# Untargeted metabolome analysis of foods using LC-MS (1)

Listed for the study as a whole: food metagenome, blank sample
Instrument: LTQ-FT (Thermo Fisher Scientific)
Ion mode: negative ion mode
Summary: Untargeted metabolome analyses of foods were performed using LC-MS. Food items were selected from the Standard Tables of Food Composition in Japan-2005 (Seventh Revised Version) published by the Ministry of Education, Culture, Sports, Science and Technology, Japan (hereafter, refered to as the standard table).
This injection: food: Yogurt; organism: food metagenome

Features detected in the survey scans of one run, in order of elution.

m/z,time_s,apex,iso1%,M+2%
612.650,597,2.1e4,-,-
1124.127,597,2.0e4,-,-
1127.651,597,2.0e4,-,-
1044.720,597,2.0e4,97,-
793.292,597,1.9e4,-,-
1122.373,597,1.8e4,-,-
930.738,597,1.8e4,59,-
965.264,597,1.7e4,-,-
666.826,597,1.7e4,-,-
677.027,597,1.7e4,-,-
675.755,597,1.7e4,-,-
987.730,597,1.6e4,83,-
1151.714,597,1.6e4,-,-
621.859,597,1.6e4,-,-
858.272,597,1.6e4,110,-
971.752,597,1.5e4,102,-
483.075,597,1.5e4,-,-
519.214,597,1.5e4,65,-
663.334,597,1.5e4,-,-
923.252,597,1.4e4,-,-
1102.210,597,1.4e4,129,-
1125.886,597,1.4e4,-,-
621.820,597,1.3e4,-,-
480.493,597,1.2e4,-,-
588.833,597,1.2e4,-,-
560.761,597,1.2e4,-,-
482.104,597,1.2e4,-,-
308.907,597,1.2e4,-,-
671.967,597,1.2e4,-,-
1183.668,597,1.2e4,72,-
1032.740,597,1.1e4,-,-
839.170,597,1.1e4,-,-
1086.234,597,1.1e4,98,-
866.261,597,1.1e4,112,-
898.784,597,1.1e4,-,-
828.740,597,1.1e4,-,-
996.219,597,1.1e4,-,-
1216.694,597,1.1e4,-,-
1224.681,597,1.0e4,89,-
548.841,597,9.7e3,-,-
